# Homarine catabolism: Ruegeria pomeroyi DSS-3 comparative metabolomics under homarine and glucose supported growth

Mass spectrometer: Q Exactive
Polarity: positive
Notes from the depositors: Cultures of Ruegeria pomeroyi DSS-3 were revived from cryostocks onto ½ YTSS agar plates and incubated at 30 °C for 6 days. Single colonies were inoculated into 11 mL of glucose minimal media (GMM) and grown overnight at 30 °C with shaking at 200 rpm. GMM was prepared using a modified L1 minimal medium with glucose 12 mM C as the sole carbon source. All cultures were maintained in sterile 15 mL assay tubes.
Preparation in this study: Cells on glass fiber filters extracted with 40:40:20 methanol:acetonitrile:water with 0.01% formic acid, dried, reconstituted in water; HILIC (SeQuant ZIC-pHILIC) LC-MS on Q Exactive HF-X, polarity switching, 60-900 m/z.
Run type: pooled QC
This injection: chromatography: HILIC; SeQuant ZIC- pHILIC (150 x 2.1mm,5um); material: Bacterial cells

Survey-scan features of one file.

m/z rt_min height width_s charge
125.0711 8.58 1.4e5 4 -
114.0665 8.58 1.4e5 4 -
100.0510 8.58 1.3e5 4 -
156.0769 8.58 1.3e5 5 -
69.0455 8.58 1.1e5 5 -
99.0922 8.58 1.0e5 6 -
138.0663 8.58 9.5e4 4 -
206.1033 8.58 9.0e4 5 -
100.0874 8.58 8.2e4 8 -
143.0815 8.58 7.4e4 4 -
142.0799 8.58 7.2e4 3 -
117.0487 8.58 7.1e4 7 -
129.0661 8.58 7.0e4 5 -
108.0560 8.58 6.9e4 5 -
117.1025 8.58 6.9e4 5 -
129.1024 8.58 6.7e4 9 -
141.0659 8.58 6.3e4 18 -
195.0879 8.58 5.9e4 4 -
76.0764 8.58 5.4e4 5 -
130.0613 8.58 5.2e4 4 -
105.0668 8.58 4.1e4 3 -
127.0616 8.58 4.1e4 4 -
233.1133 8.58 3.8e4 6 -
198.1236 8.58 3.3e4 21 -
246.1344 8.58 3.2e4 5 -
134.0714 8.58 3.1e4 7 -
147.0765 8.58 2.7e4 15 -
72.0451 8.58 2.1e4 48 -
159.1129 8.58 2.0e4 9 -
228.1233 8.58 1.9e4 13 -
137.1075 8.60 1.8e4 50 -
172.1332 8.60 1.6e4 20 -
292.0356 8.62 6.2e4 23 -
164.0670 8.62 2.2e4 42 -
135.0442 8.62 2.1e4 17 -
218.2116 8.62 1.7e4 25 -
224.1281 8.63 3.5e4 21 -
349.9944 8.63 2.3e4 15 -
184.1333 8.63 1.6e4 9 -
258.0025 8.63 1.5e4 8 -
218.0627 8.65 1.1e5 14 -
150.0268 8.65 3.2e4 134 -
149.0598 8.65 2.2e4 45 -
493.3270 8.65 2.1e4 11 -
304.2844 8.65 1.7e4 20 -
195.0083 8.66 2.8e4 13 -
167.1068 8.66 1.7e4 27 -
278.2026 8.66 1.7e4 19 -
289.1758 8.66 1.6e4 9 -
149.1174 8.66 1.6e4 9 -
164.1072 8.66 1.6e4 15 -
383.2178 8.66 1.6e4 17 -
82.9455 8.68 4.3e4 34 -
60.0673 8.68 1.8e4 21 -
182.1177 8.68 1.5e4 6 -
208.1334 8.69 3.9e4 15 -
174.0388 8.69 3.3e4 15 -
228.1433 8.69 3.0e4 14 -
102.0343 8.69 2.1e4 14 -
140.1069 8.69 1.8e4 15 -
176.0329 8.69 1.6e4 9 -
152.0706 8.69 1.5e4 13 -
127.1401 8.71 6.8e4 28 -
216.1069 8.71 4.5e4 14 -
305.1084 8.71 3.9e4 16 -
199.0182 8.71 3.4e4 12 -
199.1694 8.71 2.7e4 46 -
139.0756 8.71 2.1e4 11 -
244.1908 8.71 2.0e4 57 -
226.8628 8.71 2.0e4 6 -
167.1544 8.71 1.9e4 12 -
371.3267 8.71 1.9e4 9 -
178.0330 8.71 1.7e4 10 -
475.2971 8.71 1.5e4 12 -
200.1120 8.72 1.1e5 13 -
176.0391 8.72 3.7e4 14 -
215.0879 8.72 1.6e4 6 -
67.0298 8.72 1.5e4 6 -
60.0582 8.74 1.2e5 121 -
283.1265 8.74 7.4e4 17 -
213.1074 8.74 5.0e4 14 -
112.0621 8.74 4.0e4 23 -
95.0861 8.74 3.2e4 80 -
347.0571 8.74 2.6e4 8 -
315.1584 8.74 2.1e4 27 -
256.2273 8.74 2.1e4 9 -
134.0967 8.74 1.9e4 18 -
339.3453 8.75 1.2e5 95 -
196.0807 8.75 7.7e4 15 -
128.0708 8.75 3.4e4 93 -
106.0528 8.75 3.2e4 4 -
170.1005 8.75 3.2e4 20 -
128.1432 8.75 2.8e4 8 -
109.1016 8.75 2.5e4 53 -
194.0135 8.75 2.2e4 12 -
137.0436 8.75 2.0e4 9 -
172.0807 8.75 1.8e4 8 -
222.1489 8.75 1.6e4 9 -
309.1009 8.77 1.3e5 10 -
113.0327 8.77 1.2e5 13 -
125.1304 8.77 1.2e5 18 -
250.9880 8.77 5.9e4 34 -
280.1833 8.77 4.2e4 12 -
79.1254 8.77 3.4e4 19 -
155.5567 8.77 2.6e4 13 -
186.0601 8.77 2.5e4 14 -
226.8596 8.77 2.3e4 11 -
185.0760 8.77 2.3e4 12 -
128.1071 8.77 2.2e4 31 -
188.1282 8.77 1.6e4 22 -
272.1335 8.77 1.5e4 9 -
156.0380 8.79 1.2e5 12 -
98.9847 8.79 4.1e4 27 -
120.0810 8.79 3.3e4 21 -
167.1632 8.79 2.6e4 23 -
200.0077 8.79 2.6e4 12 -
193.1588 8.79 2.3e4 22 -
140.0107 8.79 2.1e4 27 -
304.2483 8.79 1.8e4 29 -
256.1657 8.80 4.4e4 91 -
226.1075 8.80 4.0e4 38 -
106.0525 8.80 2.8e4 6 -
65.0268 8.80 2.2e4 58 -
244.1909 8.80 2.2e4 27 -
275.1754 8.80 2.2e4 39 -
144.1383 8.80 1.7e4 32 -
340.3484 8.80 1.6e4 18 -
123.7692 8.80 1.5e4 6 -
131.0431 8.80 1.5e4 11 -
256.2636 8.82 4.9e4 32 -
392.2877 8.82 2.4e4 38 -
128.1431 8.82 2.4e4 6 -
475.2973 8.82 1.9e4 19 -
420.3319 8.82 1.7e4 18 -
438.3792 8.82 1.5e4 10 -
244.1181 8.83 6.6e4 34 -
198.1126 8.83 3.0e4 19 -
173.1286 8.83 2.6e4 15 -
171.1381 8.83 1.7e4 23 -
107.0859 8.83 1.5e4 10 -
442.1805 8.85 2.8e4 16 -
316.2845 8.85 1.7e4 17 -
355.3683 8.86 2.6e4 26 -
137.1073 8.86 1.9e4 22 -
156.1383 8.88 1.8e4 18 -
93.0219 8.90 4.5e4 23 -
106.0529 8.90 3.1e4 9 -
153.0772 8.91 1.7e5 4 -
109.0764 8.91 1.6e5 5 -
139.0866 8.91 1.6e5 7 -
81.0454 8.91 1.6e5 201 -
129.0660 8.91 1.5e5 5 -
108.0561 8.91 1.3e5 6 -
206.1033 8.91 1.3e5 5 -
176.0927 8.91 1.2e5 4 -
232.1196 8.91 1.2e5 4 -
89.0351 8.91 1.1e5 4 -
72.0815 8.91 1.0e5 9 -
91.0508 8.91 9.9e4 4 -
76.0764 8.91 9.7e4 5 -
195.1235 8.91 9.7e4 4 -
195.0879 8.91 9.5e4 4 -
130.0613 8.91 9.0e4 8 -
157.0973 8.91 8.9e4 4 -
218.1032 8.91 8.8e4 5 -
233.1140 8.91 8.7e4 6 -
96.0561 8.91 8.5e4 4 -
117.1137 8.91 8.3e4 4 -
153.0905 8.91 8.1e4 4 -
127.0504 8.91 7.7e4 5 -
113.1077 8.91 7.5e4 4 -
203.1034 8.91 7.3e4 4 -
119.0827 8.91 7.1e4 4 -
169.0722 8.91 6.2e4 5 -
127.0616 8.91 6.0e4 3 -
168.0691 8.91 5.6e4 4 -
88.0511 8.91 5.3e4 4 -
113.0461 8.91 5.3e4 5 -
121.0762 8.91 5.3e4 4 -
166.0724 8.91 4.9e4 11 -
174.0770 8.91 4.8e4 7 -
252.1446 8.91 4.7e4 9 -
137.0710 8.91 4.7e4 4 -
107.0608 8.91 4.4e4 13 -
114.0553 8.91 4.4e4 6 -
228.1234 8.91 4.1e4 4 -
170.1290 8.91 4.1e4 5 -
217.1079 8.91 4.0e4 5 -
198.1238 8.91 3.9e4 4 -
120.0559 8.91 3.3e4 5 -
199.1272 8.91 3.2e4 6 -
155.0881 8.91 3.0e4 8 -
160.0968 8.91 2.8e4 25 -
209.9874 8.91 2.5e4 18 -
72.0451 8.91 2.5e4 6 -
154.1228 8.93 2.3e4 15 -
148.1121 8.94 2.2e4 31 -
179.1259 8.94 1.8e4 10 -
143.0815 8.96 1.5e5 7 -
152.1071 8.96 1.5e4 8 -
167.1543 8.98 1.8e4 19 -
168.1232 8.98 1.5e4 8 -
304.2481 8.99 2.1e4 15 -
210.0583 8.99 1.8e4 17 -
245.0956 8.99 1.6e4 15 -
217.0887 8.99 1.5e4 12 -
115.1233 9.02 2.4e4 7 -
244.2636 9.02 1.7e4 9 -
313.9833 9.04 5.7e4 68 -
127.0617 9.04 1.7e4 5 -
133.0761 9.04 1.6e4 22 -
537.1660 9.05 1.6e4 11 -
343.1540 9.07 1.6e4 12 -
134.0966 9.07 1.5e4 14 -
130.0864 9.08 4.5e4 36 -
504.0123 9.08 2.1e4 7 -
680.4806 9.08 1.8e4 5 -
138.9688 9.08 1.6e4 6 -
172.1527 9.10 1.8e4 19 -
84.0450 9.12 7.4e4 19 -
128.1436 9.13 4.2e4 26 -
186.1854 9.13 1.7e4 16 -
341.0087 9.13 1.6e4 6 -
721.0188 9.13 1.5e4 7 -
107.0707 9.15 3.3e4 14 -
740.5662 9.15 1.7e4 9 -
722.0161 9.16 6.2e4 52 -
224.1281 9.16 3.4e4 16 -
106.0529 9.16 3.0e4 12 -
654.0728 9.16 2.0e4 18 -
390.0543 9.16 1.8e4 8 -
136.9710 9.16 1.5e4 9 -
162.0990 9.18 2.0e4 7 -
183.1857 9.18 1.7e4 6 -
131.1625 9.19 1.4e5 32 -
875.5706 9.21 1.6e4 6 -
169.0934 9.22 2.1e4 23 -
73.0655 9.22 1.9e4 28 -
150.0915 9.22 1.7e4 19 -
537.1662 9.22 1.7e4 7 -
218.1024 9.24 3.0e4 7 -
100.0510 9.24 1.5e4 6 -
735.9931 9.25 2.8e4 18 -
112.0873 9.27 8.0e4 4 -
731.9993 9.27 2.6e4 21 -
794.5685 9.27 2.2e4 7 -
124.1003 9.29 6.2e4 10 -
215.0877 9.29 2.1e4 8 -
819.0729 9.30 4.5e4 30 -
786.1639 9.30 3.9e4 14 -
309.5517 9.30 2.8e4 18 -
475.5508 9.30 2.1e4 8 -
180.1020 9.30 1.6e4 7 -
173.1285 9.30 1.6e4 14 -
601.0697 9.32 3.2e4 17 -
160.1224 9.32 2.6e4 8 -
113.0349 9.32 1.9e4 8 -
95.0190 9.32 1.9e4 34 -
195.1213 9.33 6.8e4 16 -
136.0758 9.33 6.2e4 14 -
93.0219 9.33 5.1e4 23 -
181.9990 9.33 2.9e4 19 -
183.9960 9.33 2.6e4 20 -
196.0804 9.33 2.1e4 4 -
135.1017 9.33 1.9e4 88 -
88.1127 9.35 1.7e5 26 -
226.8609 9.35 2.7e4 27 -
112.0621 9.35 2.7e4 20 -
507.0448 9.35 1.7e4 7 -
123.1000 9.36 1.7e5 302 -
472.5554 9.36 7.0e4 33 -
580.5585 9.36 6.1e4 25 1
498.0580 9.36 5.6e4 28 -
133.0609 9.36 4.7e4 33 -
457.1118 9.36 3.8e4 11 -
137.1155 9.36 3.3e4 38 -
721.0190 9.36 2.5e4 10 -
577.5630 9.38 5.2e4 8 -
157.0972 9.38 3.1e4 17 -
69.0455 9.38 2.6e4 6 -
60.0582 9.39 1.4e5 26 -
871.0783 9.39 1.2e5 19 -
310.5499 9.39 7.3e4 22 -
119.0687 9.39 4.7e4 117 -
201.0920 9.39 3.7e4 11 -
741.5649 9.39 3.6e4 10 -
666.0545 9.39 3.4e4 35 -
605.5629 9.39 2.8e4 17 -
606.5608 9.39 2.6e4 7 -
226.1075 9.39 1.8e4 6 -
76.1035 9.41 7.9e4 12 -
611.0544 9.41 7.8e4 7 -
578.5616 9.41 7.5e4 12 -
714.0290 9.41 6.9e4 60 -
474.5524 9.41 5.8e4 19 -
739.5673 9.41 5.8e4 8 -
394.0487 9.41 4.8e4 26 -
145.0973 9.41 4.2e4 8 -
738.5709 9.41 4.0e4 26 -
159.1148 9.41 3.3e4 10 -
168.0690 9.41 2.3e4 6 -
123.7688 9.41 2.1e4 11 -
418.5533 9.42 1.7e5 32 -
291.1186 9.42 1.2e5 14 -
311.5483 9.42 1.1e5 34 -
877.0692 9.42 1.0e5 21 -
313.5456 9.42 6.5e4 31 -
715.5636 9.42 5.5e4 23 -
314.5441 9.42 4.6e4 10 -
165.0547 9.42 4.0e4 22 -
106.0529 9.42 4.0e4 14 -
873.5727 9.42 3.8e4 17 -
556.5338 9.42 2.7e4 19 -
129.0659 9.42 2.1e4 6 -
873.0753 9.44 1.7e5 32 -
182.0812 9.44 1.6e5 21 -
284.0988 9.44 1.4e5 17 -
152.0567 9.44 1.2e5 14 -
365.5502 9.44 9.7e4 35 -
554.5566 9.44 6.3e4 8 -
367.5474 9.44 6.2e4 20 -
120.0960 9.44 4.5e4 12 -
102.0554 9.44 2.7e4 7 -
95.0497 9.44 2.3e4 55 -
447.0519 9.46 1.3e5 31 -
471.5568 9.46 8.3e4 18 -
344.0413 9.46 7.7e4 42 -
232.0439 9.46 4.7e4 28 -
88.0642 9.46 4.4e4 20 -
151.0866 9.46 2.9e4 6 -
725.0485 9.46 2.7e4 21 -
417.5550 9.47 1.2e5 34 -
713.5660 9.47 7.4e4 23 -
552.5593 9.47 7.0e4 35 -
555.5558 9.47 5.2e4 20 -
249.1962 9.47 4.7e4 27 -
345.0027 9.47 3.7e4 33 -
234.0771 9.47 3.0e4 8 -
608.0591 9.49 1.6e5 30 -
604.0646 9.49 1.3e5 32 -
389.0562 9.49 1.1e5 40 -
870.0791 9.49 7.5e4 13 -
443.0581 9.49 6.1e4 26 -
422.5475 9.49 4.5e4 22 -
872.5754 9.49 4.2e4 16 -
502.0512 9.49 4.2e4 29 -
875.5703 9.49 4.0e4 11 -
733.9957 9.49 3.6e4 26 -
145.0624 9.49 3.5e4 10 -
343.0058 9.49 3.5e4 52 -
60.0582 9.50 1.6e5 23 -
603.0662 9.50 1.4e5 37 -
420.5505 9.50 1.4e5 39 -
205.1182 9.50 1.3e5 15 -
473.5539 9.50 7.4e4 15 -
341.0454 9.50 6.6e4 37 -
712.5676 9.50 6.3e4 27 -
524.5599 9.50 4.6e4 23 -
662.0606 9.52 1.7e5 35 -
141.1135 9.52 1.4e5 88 -
723.0520 9.52 1.2e5 42 -
289.0410 9.52 6.3e4 41 -
136.0758 9.52 6.2e4 8 -
526.5572 9.52 5.9e4 12 -
166.0864 9.52 4.1e4 20 -
139.1230 9.52 4.1e4 155 -
823.0670 9.52 3.7e4 25 -
212.1434 9.52 3.5e4 11 -
230.0469 9.52 3.3e4 12 -
156.0325 9.52 2.6e4 21 -
117.1138 9.52 2.4e4 5 -
656.0695 9.53 1.2e5 37 -
720.0187 9.53 1.1e5 59 -
171.0764 9.53 9.2e4 17 -
169.0722 9.53 8.6e4 17 -
71.0378 9.53 6.9e4 25 -
610.0556 9.53 6.2e4 14 -
878.0663 9.53 5.2e4 24 1
143.1543 9.53 3.8e4 54 -
213.0939 9.53 3.8e4 71 -
226.8567 9.53 3.3e4 24 -
112.0872 9.53 2.1e4 7 -
279.1008 9.55 1.7e5 13 -
495.0629 9.55 1.6e5 37 -
392.0515 9.55 9.2e4 25 -
553.5582 9.55 8.4e4 29 -
505.0483 9.55 7.8e4 34 -
421.5488 9.55 7.3e4 29 -
579.5602 9.55 6.1e4 22 -
821.0696 9.55 5.3e4 28 -
222.1125 9.55 5.2e4 45 -
711.5694 9.55 4.6e4 26 -
548.0663 9.55 4.5e4 26 -
577.5629 9.55 3.6e4 15 -
148.1120 9.55 3.5e4 12 -
112.0621 9.55 3.4e4 15 -
737.5711 9.55 3.1e4 14 -
601.0697 9.55 3.1e4 13 -
661.0621 9.55 3.0e4 10 -
741.5651 9.55 2.8e4 5 -
